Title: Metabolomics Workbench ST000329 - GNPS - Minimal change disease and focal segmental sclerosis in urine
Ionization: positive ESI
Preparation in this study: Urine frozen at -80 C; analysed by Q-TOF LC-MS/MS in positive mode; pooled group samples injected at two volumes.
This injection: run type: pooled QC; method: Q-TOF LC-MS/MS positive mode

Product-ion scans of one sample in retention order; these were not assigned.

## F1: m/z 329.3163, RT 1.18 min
BEGIN PEAKS
45.0529; 5
57.0683; 17
268.2628; 100
268.3161; 11
END PEAKS

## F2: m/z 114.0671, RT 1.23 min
BEGIN PEAKS
42.0345; 25
42.0564; 11
43.0305; 47
44.0509; 100
76.0821; 6
80.9992; 7
END PEAKS

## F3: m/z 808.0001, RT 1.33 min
BEGIN PEAKS
174.0202; 11
205.0472; 11
291.9287; 12
307.2354; 11
307.2691; 22
353.3972; 12
488.1210; 12
493.7861; 38
531.1914; 11
561.9550; 16
595.3354; 13
616.5677; 11
672.6345; 10
808.0052; 100
END PEAKS

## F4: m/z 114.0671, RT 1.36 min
BEGIN PEAKS
44.0515; 100
57.9314; 5
102.0387; 6
END PEAKS

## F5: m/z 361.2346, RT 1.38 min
BEGIN PEAKS
64.0854; 4
112.0484; 11
112.0748; 7
147.0817; 6
180.1324; 3
208.0850; 4
226.8007; 4
227.1244; 10
230.1740; 4
267.1604; 6
294.2491; 3
317.2872; 3
320.1934; 11
361.2292; 100
END PEAKS

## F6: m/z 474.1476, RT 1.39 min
BEGIN PEAKS
114.0663; 8
114.0985; 7
175.1035; 11
253.0764; 17
269.0942; 5
277.0011; 17
355.1814; 10
361.2297; 7
363.1580; 6
377.0614; 7
417.0939; 36
433.1225; 100
433.2317; 5
434.1289; 9
END PEAKS

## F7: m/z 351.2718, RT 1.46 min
BEGIN PEAKS
83.0240; 52
84.0305; 12
104.9133; 12
106.8460; 15
145.0527; 16
155.9328; 11
160.0119; 15
291.2379; 26
321.1050; 17
332.0648; 12
351.2722; 100
END PEAKS

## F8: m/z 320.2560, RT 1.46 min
BEGIN PEAKS
57.0515; 57
72.0434; 52
115.8603; 95
120.1454; 72
149.1109; 100
149.1516; 63
207.1578; 52
239.7843; 57
241.1115; 66
253.3003; 50
275.1662; 52
291.6955; 46
299.2790; 51
313.0447; 52
END PEAKS

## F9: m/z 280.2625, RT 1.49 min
BEGIN PEAKS
55.0519; 32
55.0769; 9
57.0680; 63
64.9020; 8
69.0706; 100
83.0936; 11
124.8751; 9
133.1008; 21
201.0841; 25
219.8990; 9
275.9210; 8
END PEAKS

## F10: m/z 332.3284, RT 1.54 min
BEGIN PEAKS
44.9391; 12
54.9155; 8
81.8882; 15
113.0007; 7
119.0832; 100
119.1173; 20
136.1150; 8
149.0665; 16
162.8439; 12
212.2465; 13
238.8689; 7
241.1920; 11
257.9783; 8
311.3365; 10
END PEAKS

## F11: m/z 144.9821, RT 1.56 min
BEGIN PEAKS
43.9359; 6
60.0460; 23
60.0676; 11
61.9708; 6
62.9295; 100
62.9728; 11
63.0116; 8
78.0590; 7
103.9536; 56
103.9753; 15
104.0560; 6
END PEAKS

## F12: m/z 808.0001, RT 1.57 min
BEGIN PEAKS
153.1909; 10
287.7818; 9
312.9231; 7
317.7005; 9
384.4257; 8
407.0956; 7
536.7924; 23
565.8073; 7
607.6819; 11
637.1334; 12
683.0345; 7
707.2550; 7
791.3775; 8
807.9946; 100
END PEAKS

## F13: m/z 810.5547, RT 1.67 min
BEGIN PEAKS
76.0069; 15
89.0594; 47
165.0987; 11
175.0995; 20
177.1092; 26
217.1123; 23
221.1360; 14
265.1619; 57
273.2261; 10
309.1866; 10
335.2577; 20
441.2704; 14
793.5182; 73
810.5640; 100
END PEAKS

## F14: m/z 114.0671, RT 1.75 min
BEGIN PEAKS
40.9714; 8
43.0272; 9
44.0493; 100
75.9164; 5
END PEAKS

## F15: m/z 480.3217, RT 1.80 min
BEGIN PEAKS
44.0509; 99
44.0733; 15
86.1059; 20
89.0552; 27
98.9822; 11
99.0001; 15
104.1051; 30
104.1379; 12
135.1146; 20
171.0885; 12
181.0441; 17
240.1044; 33
308.2976; 24
339.2872; 100
END PEAKS

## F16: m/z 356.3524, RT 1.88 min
BEGIN PEAKS
43.0527; 61
83.0825; 49
84.0880; 24
96.0197; 15
97.0677; 26
97.0922; 15
106.0807; 100
106.1236; 26
106.1419; 18
106.9377; 22
221.1610; 32
222.0684; 42
338.3434; 33
338.3836; 26
END PEAKS

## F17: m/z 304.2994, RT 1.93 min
BEGIN PEAKS
53.0082; 13
71.0820; 21
80.0518; 59
85.0988; 24
91.0482; 24
91.0749; 12
120.0186; 7
190.2071; 7
212.2434; 16
237.9463; 7
265.3201; 7
296.9154; 9
298.0749; 9
304.3017; 100
END PEAKS

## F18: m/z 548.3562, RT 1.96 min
BEGIN PEAKS
104.1076; 100
166.0628; 16
166.1577; 8
184.0840; 12
367.1234; 6
383.1885; 7
385.9709; 7
413.2713; 20
461.3375; 8
487.5257; 9
489.2375; 36
489.2869; 12
513.8602; 14
530.9799; 6
END PEAKS

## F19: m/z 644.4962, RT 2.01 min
BEGIN PEAKS
150.0882; 100
150.1257; 31
156.1486; 36
168.9553; 23
177.1173; 45
221.1423; 46
221.1727; 26
258.2186; 22
387.6936; 22
459.2819; 25
459.3436; 28
606.5859; 36
607.8884; 29
617.9958; 30
END PEAKS

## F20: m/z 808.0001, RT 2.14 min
BEGIN PEAKS
145.8373; 7
145.8720; 15
236.1242; 8
258.7592; 12
282.2075; 10
316.9904; 8
340.8752; 7
416.4199; 7
468.1131; 8
507.2517; 17
526.8833; 7
534.9093; 8
754.7900; 8
808.0063; 100
END PEAKS

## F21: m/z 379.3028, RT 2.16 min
BEGIN PEAKS
44.9546; 9
71.9868; 11
83.0231; 38
200.0201; 13
207.8442; 16
250.0956; 11
258.8951; 31
270.8112; 11
305.0476; 10
338.0181; 9
361.0509; 10
361.1483; 32
361.2037; 17
379.2977; 100
END PEAKS

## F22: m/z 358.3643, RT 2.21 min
BEGIN PEAKS
99.0438; 8
105.0844; 8
155.1882; 6
167.8372; 6
208.8651; 6
240.2723; 9
242.8188; 7
281.7053; 10
284.1589; 6
295.7979; 7
297.2855; 8
340.3572; 8
356.7527; 7
358.3609; 100
END PEAKS

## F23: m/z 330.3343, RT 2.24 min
BEGIN PEAKS
41.0348; 13
43.0719; 9
70.0629; 100
82.8906; 23
82.9652; 25
85.0294; 44
97.1321; 9
131.0019; 9
133.1269; 9
149.1707; 11
286.3022; 9
END PEAKS

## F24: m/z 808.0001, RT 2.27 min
BEGIN PEAKS
143.1856; 9
172.0374; 10
416.7022; 9
422.4795; 7
429.3445; 14
500.0856; 10
504.2949; 8
531.9192; 9
558.1191; 8
572.3104; 7
620.6088; 9
634.8110; 9
634.9048; 8
807.9922; 100
END PEAKS

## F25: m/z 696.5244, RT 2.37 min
BEGIN PEAKS
89.0631; 6
133.0849; 24
281.0042; 7
309.2773; 100
309.3689; 7
310.2777; 22
352.8756; 19
368.1684; 5
501.1522; 5
536.4453; 9
END PEAKS

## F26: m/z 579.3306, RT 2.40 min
BEGIN PEAKS
73.9530; 9
99.9952; 8
105.9933; 9
209.1677; 34
210.7873; 9
247.1343; 8
280.0296; 10
288.0453; 9
347.2451; 32
347.3063; 8
429.1170; 8
501.4244; 13
529.2071; 9
579.3267; 100
END PEAKS

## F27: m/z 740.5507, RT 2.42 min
BEGIN PEAKS
89.0562; 65
89.0786; 14
134.9692; 8
216.0737; 9
307.9852; 12
309.2792; 100
311.8064; 8
349.8853; 7
355.9612; 11
391.7939; 10
430.3672; 8
460.8468; 7
665.6214; 8
723.5444; 7
END PEAKS

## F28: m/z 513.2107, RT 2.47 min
BEGIN PEAKS
103.0391; 15
131.1133; 14
177.1104; 24
253.8774; 27
253.9111; 15
256.2689; 27
257.2556; 26
282.9883; 13
356.1129; 27
472.2024; 100
472.9486; 14
473.5361; 13
480.1210; 24
505.3560; 13
END PEAKS

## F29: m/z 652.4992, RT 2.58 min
BEGIN PEAKS
49.0451; 4
90.1131; 8
98.8551; 5
133.0827; 11
140.0708; 4
201.1172; 15
273.2917; 6
277.2869; 5
283.7323; 6
290.8499; 5
309.2729; 100
309.3551; 8
388.3328; 4
524.1055; 4
END PEAKS

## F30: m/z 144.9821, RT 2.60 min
BEGIN PEAKS
59.0515; 28
59.0824; 7
62.9287; 100
63.0042; 7
63.9886; 21
64.9710; 10
103.9625; 9
121.9330; 8
END PEAKS
